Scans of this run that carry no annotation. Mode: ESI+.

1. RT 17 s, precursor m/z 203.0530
85.0155	15
85.0286	49
87.0587	16
89.1068	32
98.0603	16
114.0736	17
116.9867	16
129.1028	22
133.0366	23
134.9988	15
141.0212	16
151.0425	17
157.0366	15
158.1299	36
159.1181	15
161.0313	18
162.0386	17
162.9902	17
165.0424	18
168.0402	18
173.0926	28
176.0919	18
177.9980	21
182.0412	17
183.0563	20
185.0905	19
185.9861	15
187.0683	42
191.0031	19
191.0395	34
192.0497	16
193.1172	16
194.1129	36
200.0387	26
201.0399	18
203.0531	999

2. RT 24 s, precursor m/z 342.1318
97.0280	196
114.0722	140
116.0697	999
127.0408	238
129.1021	163
130.0512	131
132.1046	303
133.0771	159
144.0632	154
161.0652	140
163.0640	154
182.0838	173
199.0759	177
209.0909	140
214.1085	196
215.9762	149
217.1234	159
219.1086	135
223.0186	121
227.0676	229
234.0293	131
244.1268	205
246.1219	140
252.1613	154
271.0593	182
273.0594	135
278.1418	135
290.9769	135
294.2610	135
294.7664	140
298.1030	177
307.1076	243
313.1961	238
321.0788	131
324.1294	131
331.2115	345

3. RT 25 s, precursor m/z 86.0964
84.9572	127
85.0301	73
86.0567	100
86.0960	999

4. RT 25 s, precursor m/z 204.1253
75.0632	68
84.9608	77
85.0223	59
86.0962	75
97.0258	54
97.9894	49
100.0231	61
110.0738	65
114.0064	70
116.9454	56
123.0526	61
125.9862	65
130.0493	80
138.9900	44
145.0598	65
147.0246	59
148.0230	49
151.0523	54
157.0521	103
158.0937	82
159.1191	56
159.9787	54
169.0488	65
175.0526	87
176.0298	98
178.0317	77
179.0237	70
185.0230	59
185.0667	49
186.0725	77
186.1157	54
187.0664	59
187.1180	49
192.0450	54
194.0957	117
204.1248	999

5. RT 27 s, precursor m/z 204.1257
85.0303	206
86.0342	85
95.0872	74
97.9978	88
100.0777	137
109.0723	49
118.0820	77
126.9589	96
130.0690	121
132.0090	80
139.9968	55
144.1022	58
145.0568	63
146.0761	63
147.0317	71
147.1137	66
153.0028	47
157.0810	71
158.1318	74
158.9970	63
159.0309	58
167.0481	52
168.0593	77
174.9961	74
176.0217	162
183.1085	82
186.0316	66
186.0782	69
186.1195	129
204.1232	999

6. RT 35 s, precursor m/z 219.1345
86.0957	348
102.0593	60
115.0880	44
118.0901	40
125.9828	26
129.1063	46
130.0318	56
130.0692	104
131.1224	50
132.0444	138
132.1034	50
137.1123	76
141.0171	46
157.0712	40
158.0595	68
159.0595	46
162.0605	60
167.0257	50
173.1269	168
174.9530	48
175.0157	44
175.0847	242
186.0600	46
190.0493	52
195.0206	42
200.1050	76
201.1203	134
203.0831	144
219.1363	999

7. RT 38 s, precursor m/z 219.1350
75.0634	42
84.0774	63
85.0294	68
86.0943	132
103.1199	44
116.0736	66
118.0785	66
130.0643	56
132.0422	30
132.1004	125
144.1012	54
146.0780	28
148.0739	38
157.0728	21
158.0609	141
163.9341	49
172.0831	40
173.1270	200
175.0868	188
200.9680	30
201.1225	155
202.1198	44
203.0847	50
210.0988	52
219.1363	999

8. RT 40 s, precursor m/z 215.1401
81.0732	89
113.9648	67
116.0703	390
116.9826	67
125.0367	47
130.0492	86
150.9737	134
165.9128	53
167.0885	53
169.1233	56
170.0781	109
170.1261	75
182.0328	81
184.0691	78
189.0412	64
191.0406	97
191.0778	64
191.9697	67
195.0875	64
197.0948	145
198.0754	100
200.0315	86
211.1410	86
215.1381	999

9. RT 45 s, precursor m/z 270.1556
110.0705	201
113.0246	88
119.0418	71
120.0803	84
125.9970	176
137.0464	407
143.0840	88
156.0829	168
166.0807	92
168.9827	139
173.0834	92
185.1323	76
188.0682	143
190.0954	80
192.1133	67
193.0655	97
193.0992	474
194.0708	147
197.0255	92
197.1210	118
210.0732	122
211.1066	76
211.1335	92
223.1044	134
224.0712	105
231.1136	143
235.0647	76
235.1209	97
238.0998	126
247.0814	118
251.1698	80
252.1488	999
253.1509	88
267.1146	101
268.1241	80
270.1540	869

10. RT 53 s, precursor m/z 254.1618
81.0378	13
95.0594	14
106.0280	19
109.0256	17
110.0680	15
119.0493	13
120.0804	56
136.0769	21
138.0416	12
139.0510	23
148.0368	15
148.0717	13
160.0402	12
163.0415	17
165.0570	15
166.1298	13
167.1168	116
168.1215	16
194.0957	14
194.1320	25
195.1135	401
198.0374	16
207.0787	12
209.1239	15
212.1110	13
218.0766	14
219.2072	16
221.2306	12
235.1085	14
236.0691	13
237.1364	13
237.2254	21
239.1614	19
245.1198	17
252.1383	12
254.1622	999

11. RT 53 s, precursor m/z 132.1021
86.0952	747
86.9523	51
87.0991	168
103.0539	219
104.0581	98
105.0615	135
132.1036	999

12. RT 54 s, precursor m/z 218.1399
85.0276	390
86.0958	98
87.0432	98
112.0767	79
113.0585	105
118.0834	79
125.9910	111
126.9861	56
131.9766	59
132.0970	65
144.0915	46
144.1052	65
144.9795	69
145.1113	124
157.0749	102
159.0629	151
160.0726	92
171.0648	105
173.1316	229
174.0259	88
177.0039	75
179.0554	108
194.9440	82
194.9958	59
196.0934	108
199.0590	82
200.1408	141
202.1246	92
203.0778	98
218.1411	999

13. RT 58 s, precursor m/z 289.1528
91.0366	80
105.9351	101
119.0505	127
130.0633	116
132.0788	83
133.0322	116
141.0757	112
156.0975	83
157.1201	83
157.1413	101
159.1280	76
160.1084	87
161.0434	101
163.1487	101
165.0556	72
166.0896	116
171.0148	87
173.1279	116
186.1055	105
191.9611	119
193.0981	83
215.1397	72
226.1170	98
228.8945	80
230.0210	112
230.1022	76
231.1104	109
236.0340	101
251.0031	105
257.0841	123
267.0858	112
271.0755	80
272.1343	112
273.0213	112
275.1036	116
289.1506	999

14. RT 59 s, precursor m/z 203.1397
86.0962	558
87.0991	105
102.9682	97
114.0523	116
115.0353	79
129.0483	135
132.1027	659
138.9345	52
140.0702	86
147.1177	127
157.1322	82
173.9888	109
180.9849	64
181.1023	142
185.1320	94
189.0809	165
191.0754	67
192.9955	120
203.1371	999

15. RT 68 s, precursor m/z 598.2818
126.0578	533
132.1039	151
138.0539	189
139.0474	113
139.0632	132
144.0654	245
145.0713	118
156.0792	127
166.0813	108
168.0634	113
168.9574	151
175.0400	113
186.0766	292
204.0853	853
233.1539	556
274.0974	118
275.1027	122
288.9913	108
295.0459	113
329.0846	141
344.0913	141
344.6665	155
351.1642	127
366.1422	999
367.1494	283
433.4598	137
436.2194	429
437.2296	278
438.0787	113
452.6574	141
479.1431	108
512.5249	118
579.2833	108
596.1545	174
596.2871	344
598.2870	495

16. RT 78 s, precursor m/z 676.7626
96.0462	78
121.0297	206
127.0569	81
138.0534	72
151.0382	139
163.1091	81
167.0344	81
173.0884	98
179.0354	148
197.0394	96
204.0830	125
214.0650	93
217.1233	385
217.1545	113
254.1757	93
256.0850	133
274.0923	999
275.0929	284
276.1017	98
292.1032	727
293.1068	162
296.1291	78
297.0765	104
310.0681	84
319.2229	104
320.1574	75
368.1411	78
389.1762	81
405.1563	93
405.1972	307
495.2015	104
509.1292	72
531.2185	133
608.2743	116
609.2867	110
657.2520	93

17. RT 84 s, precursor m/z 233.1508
83.0184	86
112.0888	82
147.1182	79
158.0092	110
173.0832	86
187.1390	72
193.9489	62
205.1126	79
212.0491	134
214.1539	62
215.1441	137
217.0484	45
223.0668	151
233.1515	999

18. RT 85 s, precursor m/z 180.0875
86.1008	180
98.9784	120
100.9821	180
116.9597	148
139.9594	130
140.0007	153
157.9705	245
180.0882	999

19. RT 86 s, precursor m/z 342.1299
98.0228	103
107.0680	117
110.0718	271
116.0708	999
120.0610	177
127.0471	117
130.0553	103
134.0620	98
144.0086	98
147.0797	107
148.0402	98
148.0776	107
156.0758	215
164.1148	140
165.0685	196
169.0987	187
177.0548	98
181.0591	107
184.0977	117
188.0872	117
193.2305	98
194.1081	121
197.0903	163
198.0202	107
207.1157	182
209.0953	112
226.1166	98
244.1312	229
287.1534	117
300.1969	98
307.0942	196
322.1473	219
324.1158	182
325.0413	126
325.0776	112
326.1561	145

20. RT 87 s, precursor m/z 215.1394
104.0525	67
116.0712	236
117.0744	64
118.0646	47
122.0951	32
130.0675	79
132.9609	73
133.0671	52
150.0633	73
152.0686	61
167.0936	50
168.9737	44
173.9804	90
175.1180	52
178.0605	76
179.0076	55
185.1048	67
186.9983	64
195.0902	134
197.0656	96
198.0763	373
198.1160	591
199.1214	58
200.1264	96
202.1410	82
215.1411	999

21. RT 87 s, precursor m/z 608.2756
116.0692	56
126.0560	136
127.0368	56
143.0532	75
144.0678	56
166.0843	56
186.0773	206
189.0925	61
200.0003	58
204.0835	189
211.1137	50
217.1211	999
228.1225	58
244.1366	106
245.1053	89
269.0843	64
272.1250	61
274.0925	58
279.1017	89
310.0413	64
332.9034	89
339.1685	58
379.1945	70
387.1869	156
388.1866	58
405.1968	857
406.2119	128
420.1007	64
443.2041	64
457.1676	109
474.1850	75
482.1190	61
491.1112	109
604.6694	81
606.1744	58
608.2787	662

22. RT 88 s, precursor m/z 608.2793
108.0463	79
120.0777	65
126.0556	245
138.0541	139
144.0607	109
161.0913	88
169.9993	65
178.1010	67
186.0792	217
216.9803	90
217.1187	937
218.1243	280
244.0310	67
246.0464	60
259.0602	69
290.1428	72
305.0851	67
314.1036	95
326.1171	69
332.1422	65
367.2155	65
404.2860	88
405.1536	132
405.1982	999
406.2008	215
423.0802	116
457.6638	79
475.1369	79
483.6639	72
522.6708	72
535.6794	83
563.8961	79
588.1903	65
605.1581	69
606.1900	109
608.2747	747

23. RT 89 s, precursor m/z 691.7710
121.0297	241
123.0358	92
124.0740	130
126.0551	82
138.0507	171
151.0572	92
167.0378	339
169.0576	82
173.1257	89
186.0759	339
187.0798	143
197.0444	101
204.0831	82
214.0715	82
219.1367	155
220.1493	111
232.0930	152
274.0913	999
282.1126	89
292.0675	98
292.1003	498
293.1071	143
300.1247	187
317.1760	108
333.1365	89
339.2161	89
417.1919	86
435.2158	225
451.1604	89
459.1560	111
495.0914	101
495.1653	82
532.6904	95
559.3993	108
657.2241	108
689.2258	133

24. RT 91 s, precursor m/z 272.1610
84.0453	95
98.0590	114
101.0584	91
109.0638	111
110.0692	107
116.0724	245
117.0378	217
124.0459	111
127.0873	576
128.0929	111
129.0750	83
133.0352	79
144.0625	111
144.0791	114
155.0809	513
156.0495	83
169.0553	166
173.0924	999
174.0952	79
177.0414	130
182.0743	87
196.1478	79
197.1315	79
198.1235	99
198.9728	87
207.1008	150
215.1400	351
226.1644	111
228.1098	95
231.0533	83
235.1239	150
237.0539	154
255.1036	126
257.0057	95
266.1059	126
267.1122	91

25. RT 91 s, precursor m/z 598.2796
85.0276	95
121.0733	58
126.0526	155
127.0384	78
138.0560	266
144.0641	359
168.0694	77
186.0769	607
187.1427	77
195.1105	82
200.1358	62
203.0868	75
204.0560	80
204.0875	835
205.0901	87
212.1458	66
215.1348	53
233.1492	481
234.1526	87
271.0818	57
285.1581	64
292.1097	75
366.1375	999
367.1418	77
402.1373	58
436.2258	545
437.1077	64
437.2292	153
455.1665	53
508.2334	69
514.6288	60
553.1801	53
561.2334	67
580.2822	93
595.1607	102
596.2828	235

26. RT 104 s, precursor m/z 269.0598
76.0210	42
84.0798	29
86.0970	36
88.0426	23
110.0687	34
116.0691	29
118.0637	34
121.0767	97
122.0291	131
122.0586	34
125.1650	27
130.0648	44
138.0360	62
140.0410	21
146.0768	21
148.0407	404
149.0427	41
152.0714	22
162.0393	103
163.0451	28
166.0928	34
175.1196	23
193.0999	57
211.1382	28
225.0355	28
225.0703	999
225.1176	29
226.0763	99
227.0632	28
227.1153	24
229.0736	37
247.8488	29
251.1416	24
253.0391	29
264.1224	21
269.0569	192

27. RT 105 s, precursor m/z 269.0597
76.0204	66
79.0551	21
86.0986	29
87.1041	19
95.0602	18
98.0853	18
106.0626	18
110.0740	37
116.0722	24
120.0445	36
120.0808	27
121.0766	118
122.0286	102
127.0871	23
130.0638	45
132.0128	50
133.0378	25
138.0375	80
147.0565	19
148.0380	296
149.0375	17
157.0946	23
162.0381	122
166.0617	26
172.0529	20
172.0932	21
189.0931	17
207.0802	19
225.0683	999
226.0714	179
227.0649	17
250.0625	18
253.1180	17
255.1377	19
267.1355	27
269.0603	229

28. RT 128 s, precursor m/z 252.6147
85.0821	117
86.0949	155
98.0674	121
107.0919	151
110.0709	999
116.0729	163
120.0796	155
122.9146	148
129.1014	189
130.0871	204
134.0750	136
137.0719	129
145.0600	212
147.1111	197
170.0949	155
175.1194	174
188.1269	121
194.0735	148
195.1206	144
198.1369	140
205.1574	121
207.0875	193
209.0994	235
225.1000	132
229.8067	125
230.1250	140
240.1256	151
243.1187	227
243.1488	163
244.1090	136

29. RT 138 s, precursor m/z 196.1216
77.0426	41
84.0790	137
86.0945	33
87.0257	33
101.1046	37
112.0893	41
115.0195	41
115.0510	31
116.0588	43
120.0378	38
120.0808	999
121.0841	147
127.0871	29
130.0668	34
130.0873	152
131.0614	61
132.9621	37
133.0358	31
136.0758	36
140.0791	31
147.1141	66
148.0775	41
151.0735	36
155.9804	73
169.9315	32
172.9805	31
175.0845	111
176.1092	60
177.1014	43
179.0842	28
181.0983	56
185.9888	36
191.1156	50
196.1210	473

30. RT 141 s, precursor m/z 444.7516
86.0943	55
110.0706	61
116.0701	126
136.0744	55
155.0909	58
162.1043	32
183.1472	56
191.1316	72
198.1129	44
208.1061	30
213.1229	54
215.1055	39
215.1378	70
217.1204	298
219.1251	186
233.1519	36
274.1728	30
280.1564	41
300.1430	34
314.1694	216
315.1817	44
320.1754	35
322.7013	55
328.2239	33
329.1382	49
334.1860	41
336.6925	76
339.2033	29
350.1608	34
365.1927	42
385.2190	53
442.2623	90
443.1754	32
443.2253	34
443.2501	38
444.7503	999

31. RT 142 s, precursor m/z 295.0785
84.0800	29
97.0676	28
108.0120	34
110.0666	28
114.0630	46
116.0727	192
119.0843	29
126.0213	188
129.1021	34
130.0887	47
132.0962	37
136.0738	148
137.0835	31
142.0696	152
146.0584	27
147.1120	46
156.0783	26
176.1273	28
179.1219	26
185.1070	32
193.9911	31
195.0430	28
212.0058	296
212.1121	46
213.0065	28
223.1428	33
244.1228	41
249.1469	32
252.1091	35
255.8190	31
261.1065	41
269.8349	33
272.1744	41
276.1249	53
293.1198	36
295.0780	999

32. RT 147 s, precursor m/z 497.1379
76.0212	151
130.0508	509
136.0757	75
142.0304	49
148.0397	373
162.0239	60
170.0283	66
172.0613	233
179.0477	178
183.1483	67
187.0590	39
189.0345	278
197.0858	65
211.1440	41
218.0921	42
229.0667	62
245.0604	48
247.0741	234
250.1185	40
257.0648	39
269.1224	44
274.0883	46
275.0704	662
276.0726	54
282.0946	86
314.1740	87
332.0960	57
348.1007	73
350.1017	999
351.1035	105
352.0999	65
363.2036	58
382.2068	61
422.1046	119
423.1059	49
453.1447	69

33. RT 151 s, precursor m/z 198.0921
77.0216	193
82.0535	193
84.0805	492
86.0490	271
86.0957	228
87.0255	999
88.0741	357
103.0555	200
106.0624	500
115.0162	264
115.0271	314
117.0766	228
120.0844	293
123.0412	185
126.0383	185
149.0948	271
156.9616	178
160.0426	599
165.0716	185
173.0510	178
173.9976	264
174.1292	250
175.0930	271
175.1258	285
176.0110	185
176.1130	207
177.1034	271
181.0969	228
181.1339	214
187.0830	314
191.1158	228
198.0928	885

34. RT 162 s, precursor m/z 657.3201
86.0937	17
129.1046	15
217.0935	11
274.1543	21
292.1084	15
314.1720	25
315.1693	19
316.1674	18
318.1844	13
344.1626	12
362.1680	25
398.1777	12
445.2447	12
459.2182	37
461.2364	11
484.2848	20
510.2682	21
556.2742	141
557.2785	42
558.2891	33
595.3243	72
596.3354	33
597.3370	37
613.3008	29
614.2927	22
615.3027	17
615.3196	19
617.3315	14
631.2692	13
635.3417	18
639.3143	33
640.3087	15
641.3220	17
654.3188	22
655.3391	14
657.3236	999

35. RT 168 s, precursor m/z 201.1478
86.0961	999
87.0992	119
116.0720	300
128.0515	71
130.0676	59
133.0985	68
135.9493	59
141.0622	57
145.0414	82
151.1244	59
153.9771	48
163.1042	79
175.0668	99
175.1186	792
175.1597	133
176.9717	127
185.0986	37
201.1480	792

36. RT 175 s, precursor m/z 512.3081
116.0709	119
153.0666	30
159.1136	52
160.0437	24
171.1480	78
183.1502	137
184.1505	53
187.1100	44
197.1302	29
199.1477	129
211.1442	267
212.1461	38
213.0837	22
213.1229	999
214.1255	123
217.1352	42
229.1544	32
253.8392	27
284.1576	22
298.2131	79
312.1903	86
313.1974	38
326.2071	444
327.2126	34
350.1119	26
369.1900	71
369.2524	26
397.1884	40
397.2423	112
398.2489	42
473.5737	39
509.2698	24
510.1919	25
510.2770	26
510.3267	214
512.3098	208

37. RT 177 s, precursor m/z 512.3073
86.0963	37
116.0709	72
126.0223	59
129.0656	29
159.1151	114
160.0421	40
171.1481	52
183.1510	257
184.1525	32
187.1109	64
199.1425	98
200.1475	42
211.1447	219
212.1472	52
213.1235	999
214.1277	105
215.1394	39
217.1372	70
218.1299	30
229.1549	49
250.1165	32
284.1608	83
285.1581	33
302.1287	32
312.1926	117
326.2073	332
327.2050	74
360.1919	55
369.1924	98
397.1900	169
397.2408	132
399.2472	41
510.1900	48
510.2425	43
510.3270	242
512.3116	226

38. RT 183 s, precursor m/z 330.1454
86.0942	114
104.0527	83
107.0534	41
116.0685	111
117.0736	50
120.0790	44
130.0486	57
132.0818	54
143.0559	41
159.1007	40
162.0210	43
167.0773	47
169.1076	41
183.0784	52
183.0936	47
187.1582	43
189.0960	41
197.1082	999
198.1120	225
199.0907	49
199.1487	52
207.1215	76
215.1413	82
225.1028	159
226.1062	128
229.1558	49
237.0948	57
253.1552	43
273.1355	50
284.1864	70
288.1370	224
292.1304	44
313.2136	43
328.1779	47
328.2258	62
330.1473	589

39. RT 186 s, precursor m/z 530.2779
116.0701	95
120.0795	92
126.0238	161
126.0587	44
154.0482	46
171.0800	44
175.1185	36
189.0877	240
197.1271	62
199.1077	121
213.1243	150
217.0813	114
218.0849	42
219.1503	49
227.1026	151
272.1703	90
315.2321	52
326.1717	37
335.2337	44
422.2405	999
422.7407	416
423.2441	95
473.2464	39
478.2598	62
492.2437	75
496.2697	72
497.2772	42
510.2500	39
518.3080	57
519.3080	42
527.2804	36
527.3282	85
528.2461	58
528.2801	53
528.3301	35
530.2745	260

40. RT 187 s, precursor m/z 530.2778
120.0814	50
126.0214	172
126.0566	46
127.0541	36
147.1175	43
169.1342	41
183.1494	65
189.0891	182
198.1295	46
199.1052	69
211.1444	42
213.1239	121
215.1381	116
217.0812	202
218.0848	42
227.1031	191
255.1501	46
272.1717	74
297.2239	39
313.1918	38
315.2272	65
333.2060	37
333.2440	42
367.2277	46
422.2412	999
422.7416	473
423.2464	138
478.2575	44
492.2373	57
496.2674	73
518.3106	103
519.3057	38
527.3245	202
528.2521	36
528.3234	83
530.2792	428

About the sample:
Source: Mus musculus
MS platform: maXis
Extract: ethanol-water (9:1)
Strain: C57Bl/6
Treatment: high-fat diet
Material: feces
Antibiotics: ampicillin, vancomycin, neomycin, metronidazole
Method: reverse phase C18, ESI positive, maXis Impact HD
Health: NASH, obesity, ABX
Time: 6 months
Data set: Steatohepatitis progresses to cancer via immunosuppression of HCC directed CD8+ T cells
